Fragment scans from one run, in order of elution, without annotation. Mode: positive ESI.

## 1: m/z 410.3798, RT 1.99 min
TOP (above 70% of base peak):
283.174; 190.064
HIGH (30-70%):
162.089
MID (10-30%):
289.034; 284.179; 391.138
LOW (below 10%):
191.037; 134.140; 163.082; 288.207

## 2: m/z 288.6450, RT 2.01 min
TOP (above 70% of base peak):
269.184
HIGH (30-70%):
175.082
MID (10-30%):
261.147; 270.130; 203.103; 134.082; 161.061; 189.088; 199.127; 135.090; 176.121; 202.199; 147.057; 123.090; 159.179
LOW (below 10%):
259.257; 271.046; 230.127; 271.233; 173.197; 133.112; 213.002; 201.060; 243.190; 150.998; 229.142; 163.079; 231.107; 174.116; 230.886; 177.122; 217.168

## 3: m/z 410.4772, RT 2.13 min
TOP (above 70% of base peak):
283.155; 190.047
HIGH (30-70%):
162.073
MID (10-30%):
284.167; 289.123; 391.091; 134.149; 191.071
LOW (below 10%):
163.166; 393.086; 393.339

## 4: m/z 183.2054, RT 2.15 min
TOP (above 70% of base peak):
163.090; 141.930
HIGH (30-70%):
163.869; 139.047; 159.934
MID (10-30%):
121.147; 123.028; 157.053; 153.151; 139.840; 157.986; 112.114
LOW (below 10%):
113.987; 154.916; 111.020; 145.864

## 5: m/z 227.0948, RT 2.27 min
TOP (above 70% of base peak):
207.072
HIGH (30-70%):
208.066; 209.091
MID (10-30%):
179.057; 125.007; 167.033; 169.105; 146.988; 191.053; 194.022; 131.106; 181.102; 176.950; 150.986; 164.960
LOW (below 10%):
151.176; 212.000; 116.979; 106.967; 183.069; 141.022; 133.116; 178.178; 149.991; 100.084; 137.110; 171.138; 109.110; 160.998; 123.166; 114.137; 199.086; 107.118

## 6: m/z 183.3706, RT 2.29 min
TOP (above 70% of base peak):
141.931; 165.160; 164.051
HIGH (30-70%):
163.057; 159.895
MID (10-30%):
139.067
LOW (below 10%):
153.070; 157.959; 158.803; 140.928; 161.183

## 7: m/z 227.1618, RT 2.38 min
TOP (above 70% of base peak):
209.080
HIGH (30-70%):
207.099; 165.080; 181.081; 149.068
MID (10-30%):
141.065; 167.010; 183.079; 224.976; 209.928; 195.054; 125.029; 189.209; 126.022; 150.961; 207.997; 123.101; 198.979; 215.803; 163.004; 153.178; 178.990
LOW (below 10%):
119.113; 151.126; 191.081; 122.901; 135.090; 168.950; 111.081; 180.022; 108.865; 154.928; 127.048; 138.112; 212.053

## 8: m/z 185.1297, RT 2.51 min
TOP (above 70% of base peak):
141.915; 159.933
HIGH (30-70%):
154.949; 140.990; 165.044
MID (10-30%):
166.084; 160.951; 161.991; 105.860; 123.092
LOW (below 10%):
161.085; 158.928

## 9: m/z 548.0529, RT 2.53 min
TOP (above 70% of base peak):
454.980
HIGH (30-70%):
363.980; 484.953
MID (10-30%):
455.994; 184.053; 440.934; 486.005; 420.006; 500.851; 407.061
LOW (below 10%):
363.030; 484.018; 518.236; 528.926; 384.230; 364.897; 501.866; 454.037; 300.930; 384.867; 385.911; 420.233; 421.913; 185.030; 407.985; 334.059; 483.006; 441.971; 426.000; 383.461; 419.052; 439.112; 530.888; 529.933; 473.176; 500.170

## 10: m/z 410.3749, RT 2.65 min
TOP (above 70% of base peak):
283.138
HIGH (30-70%):
190.076; 162.093
MID (10-30%):
284.132; 288.890; 289.137; 134.110
LOW (below 10%):
191.073; 391.080; 185.057; 393.325; 290.107

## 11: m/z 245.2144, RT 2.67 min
TOP (above 70% of base peak):
183.038
HIGH (30-70%):
224.959; 120.112; 217.116
MID (10-30%):
214.999; 150.993; 169.065; 201.081; 227.127; 184.087; 226.134; 144.024; 203.897; 173.094; 157.046; 199.031; 175.147; 225.071; 136.941; 227.951; 215.193
LOW (below 10%):
155.149; 159.116; 149.053; 202.933; 207.142; 147.156; 117.022; 216.808; 125.116; 222.148; 202.021; 133.169; 197.201; 136.084; 170.960

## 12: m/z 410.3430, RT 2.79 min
TOP (above 70% of base peak):
283.143; 190.034
HIGH (30-70%):
162.090
MID (10-30%):
284.151; 289.143; 288.818; 391.176
LOW (below 10%):
134.108; 191.066; 287.189

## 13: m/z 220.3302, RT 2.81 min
TOP (above 70% of base peak):
202.101
HIGH (30-70%):
161.068
LOW (below 10%):
201.149; 203.183; 191.202; 202.835; 173.115; 176.865

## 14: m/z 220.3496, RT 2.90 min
TOP (above 70% of base peak):
202.097
HIGH (30-70%):
161.140
MID (10-30%):
163.125; 158.909; 160.039; 191.928; 174.178; 178.043; 177.058; 191.147; 175.146; 184.147; 145.109; 203.218; 109.022; 120.102
LOW (below 10%):
125.051; 200.935; 105.115; 200.115; 133.146; 193.896; 147.129

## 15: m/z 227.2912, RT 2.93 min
TOP (above 70% of base peak):
209.141; 169.021
HIGH (30-70%):
207.021; 167.031; 156.996; 165.084; 182.065
MID (10-30%):
200.803; 121.053; 135.078; 183.102; 128.990; 150.959; 207.958; 137.018; 196.982; 141.104; 128.053; 184.897; 194.990; 196.803; 176.928; 114.041; 181.038
LOW (below 10%):
151.161; 166.192; 194.084; 190.057; 165.896

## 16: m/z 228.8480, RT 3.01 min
TOP (above 70% of base peak):
209.114
HIGH (30-70%):
169.011
MID (10-30%):
152.998; 181.130; 197.053; 179.079; 114.051; 210.114
LOW (below 10%):
183.004; 111.021; 191.132; 155.021; 125.006; 151.021; 217.996; 157.084; 127.022; 164.990

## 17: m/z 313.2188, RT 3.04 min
TOP (above 70% of base peak):
177.032
HIGH (30-70%):
145.009; 188.049
MID (10-30%):
178.034; 294.016; 293.070
LOW (below 10%):
239.271; 117.089; 249.022; 294.972; 109.091; 188.882

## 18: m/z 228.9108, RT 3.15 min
TOP (above 70% of base peak):
209.135
HIGH (30-70%):
181.055; 191.073
MID (10-30%):
183.042; 167.086; 169.109; 123.056; 164.977; 137.006; 153.098; 210.031; 114.126
LOW (below 10%):
162.958; 158.919; 111.080; 210.881; 181.917; 145.079; 195.033; 125.076; 130.053; 211.182; 186.867

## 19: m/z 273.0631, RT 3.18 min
TOP (above 70% of base peak):
144.091
HIGH (30-70%):
227.047; 256.110; 255.037
MID (10-30%):
253.124; 143.048; 254.127
LOW (below 10%):
203.098; 161.044; 255.207; 245.070; 243.025; 208.951; 187.130; 228.076; 252.892; 175.084; 243.840; 190.978; 235.092; 250.303

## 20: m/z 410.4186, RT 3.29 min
TOP (above 70% of base peak):
283.145; 190.061
HIGH (30-70%):
162.048
MID (10-30%):
289.054; 284.181; 134.060
LOW (below 10%):
391.094; 191.107; 382.039; 391.293; 365.124

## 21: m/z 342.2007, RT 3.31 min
TOP (above 70% of base peak):
134.051
MID (10-30%):
209.063; 322.180; 323.112
LOW (below 10%):
305.100; 135.106; 167.066; 227.027; 114.149; 183.178; 197.000; 324.172; 325.207; 324.880; 234.905; 267.205; 323.889; 231.029

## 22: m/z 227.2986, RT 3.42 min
TOP (above 70% of base peak):
209.071
MID (10-30%):
167.082; 141.023; 165.083; 207.022
LOW (below 10%):
191.182; 111.005; 168.949; 209.882; 182.928

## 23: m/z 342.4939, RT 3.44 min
TOP (above 70% of base peak):
134.085; 326.023; 325.151; 284.234
HIGH (30-70%):
323.107; 297.953; 309.272; 263.083; 310.918; 265.058; 280.979; 209.031; 315.018
MID (10-30%):
266.906; 285.227; 299.953; 323.879; 324.221; 268.783; 133.079; 295.022; 246.990; 269.201; 253.022; 336.662; 227.113; 239.026; 179.121; 313.367; 177.043; 327.902; 237.103; 299.091; 300.202; 230.959

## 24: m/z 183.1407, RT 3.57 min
TOP (above 70% of base peak):
150.924; 123.053
HIGH (30-70%):
105.018; 163.084; 136.990

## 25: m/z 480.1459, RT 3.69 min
TOP (above 70% of base peak):
227.053
MID (10-30%):
209.031; 367.010; 191.062; 431.949; 253.963; 442.975; 228.028
LOW (below 10%):
253.003; 416.112; 444.928; 417.058; 449.011; 454.029; 398.911; 400.043; 418.956; 461.012; 401.021; 413.100; 252.071; 458.852; 433.045; 398.129; 367.443; 431.003; 183.067; 389.005; 462.004; 464.895; 384.954; 443.991; 457.003; 402.992; 420.944; 371.992

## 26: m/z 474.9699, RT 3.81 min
TOP (above 70% of base peak):
249.030
MID (10-30%):
250.045; 456.138
LOW (below 10%):
455.058; 429.972; 445.221; 279.096; 458.394; 444.110; 457.985; 413.163; 412.156; 456.974; 442.007; 453.723; 417.143

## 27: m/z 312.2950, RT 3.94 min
TOP (above 70% of base peak):
177.018
HIGH (30-70%):
145.020; 188.017; 293.132; 294.078
MID (10-30%):
292.169; 239.156; 295.003; 178.078
LOW (below 10%):
104.048; 176.070; 308.790; 264.979; 283.070; 195.063; 117.073; 139.087; 266.994; 265.844; 227.026; 286.741; 284.037; 167.085; 188.991; 181.147; 286.140; 175.130; 251.129; 256.946; 240.077; 213.135; 191.032; 244.180; 249.896; 233.928; 121.042

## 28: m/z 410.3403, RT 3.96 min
TOP (above 70% of base peak):
283.133; 190.060
HIGH (30-70%):
162.091
MID (10-30%):
289.084; 284.160; 391.123
LOW (below 10%):
392.085; 191.070; 390.102; 134.146; 393.193

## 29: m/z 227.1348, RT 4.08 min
TOP (above 70% of base peak):
183.015
MID (10-30%):
207.033; 209.089
LOW (below 10%):
167.121; 165.081

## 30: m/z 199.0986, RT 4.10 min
TOP (above 70% of base peak):
179.074
HIGH (30-70%):
161.051
MID (10-30%):
137.045; 159.023; 147.000; 140.990; 148.928; 107.116; 133.053
LOW (below 10%):
135.084; 151.192; 160.084; 176.834

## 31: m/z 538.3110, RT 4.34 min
TOP (above 70% of base peak):
431.064
HIGH (30-70%):
415.999
MID (10-30%):
327.997; 448.129; 417.043; 431.934; 519.967; 347.884; 418.043; 387.948; 433.031; 226.053; 346.750; 400.063; 378.343; 345.840; 348.682; 349.084; 449.078; 399.034
LOW (below 10%):
521.965; 447.874; 352.970; 473.890; 258.794; 319.088; 430.317; 351.341; 255.946; 432.083; 346.387; 476.070; 402.030; 350.336; 401.053; 390.038

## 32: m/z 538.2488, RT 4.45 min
TOP (above 70% of base peak):
431.041
HIGH (30-70%):
501.089
MID (10-30%):
432.023; 520.002; 475.052; 521.043; 473.108; 416.969; 519.167; 433.065; 237.107; 474.043; 282.025; 384.077; 493.138; 255.131; 430.070; 476.070; 195.098
LOW (below 10%):
328.049; 503.086; 385.091; 284.036; 418.009; 399.026; 522.101; 518.065; 502.129; 475.204; 419.126; 285.074; 493.989; 500.082; 376.133; 477.070; 253.032

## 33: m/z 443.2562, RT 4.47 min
TOP (above 70% of base peak):
233.054
HIGH (30-70%):
415.192
MID (10-30%):
398.130
LOW (below 10%):
425.073; 379.084; 177.085; 424.198; 416.215; 133.084; 262.008; 327.216; 234.002; 249.089; 221.109; 399.144; 426.151; 425.277; 205.043; 371.188

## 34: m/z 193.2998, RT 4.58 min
TOP (above 70% of base peak):
165.089
HIGH (30-70%):
151.106
MID (10-30%):
175.064
LOW (below 10%):
161.061; 166.058; 137.099

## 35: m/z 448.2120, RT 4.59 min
TOP (above 70% of base peak):
343.070
HIGH (30-70%):
211.091; 193.068
MID (10-30%):
425.975; 344.043
LOW (below 10%):
431.066; 321.122; 424.755; 165.080; 352.034; 424.986; 194.060; 425.210; 422.063; 212.054; 308.036; 342.079; 430.815; 432.064

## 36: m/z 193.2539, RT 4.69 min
TOP (above 70% of base peak):
165.070
MID (10-30%):
175.045; 151.051
LOW (below 10%):
137.128; 161.032

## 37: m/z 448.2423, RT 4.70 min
TOP (above 70% of base peak):
343.069
HIGH (30-70%):
193.076; 211.070
MID (10-30%):
425.984; 422.021; 344.086; 425.302; 165.107
LOW (below 10%):
342.078; 352.059; 433.033; 321.079; 431.096; 212.076; 412.277; 194.094; 426.482; 404.992; 424.920

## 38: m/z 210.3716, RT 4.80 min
TOP (above 70% of base peak):
191.092
HIGH (30-70%):
163.075; 192.060
MID (10-30%):
123.050; 132.167; 147.056; 131.115; 133.031; 167.077; 165.043; 147.897; 136.053; 159.008; 137.049; 135.047
LOW (below 10%):
180.954; 148.995; 105.143; 179.052; 177.934; 182.117; 150.021

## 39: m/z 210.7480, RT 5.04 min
TOP (above 70% of base peak):
167.063; 191.015
HIGH (30-70%):
163.057; 141.079; 176.953
MID (10-30%):
151.033; 193.084; 125.069; 139.043; 135.053; 115.116; 191.162; 148.928; 164.177; 164.897
LOW (below 10%):
175.115; 146.959; 123.093; 149.195; 131.017

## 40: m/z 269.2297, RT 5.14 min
TOP (above 70% of base peak):
251.089
HIGH (30-70%):
207.080; 209.085; 225.119; 233.104; 141.055
MID (10-30%):
165.069; 219.074; 181.102; 179.122
LOW (below 10%):
205.102; 139.051; 175.104; 252.098; 195.080; 203.114; 174.106; 147.145; 208.084; 249.082; 177.042; 201.068; 159.074; 167.086; 193.035; 237.051

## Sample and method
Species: Fungi
Mass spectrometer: amaZon X
Preparation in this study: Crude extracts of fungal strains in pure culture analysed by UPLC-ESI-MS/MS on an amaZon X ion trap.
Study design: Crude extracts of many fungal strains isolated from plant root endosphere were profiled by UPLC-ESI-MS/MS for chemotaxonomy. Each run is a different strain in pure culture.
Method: UPLC-ESI-MS/MS, amaZon X
Setting: root endosphere isolate
Material: crude extract of pure fungal culture
Study: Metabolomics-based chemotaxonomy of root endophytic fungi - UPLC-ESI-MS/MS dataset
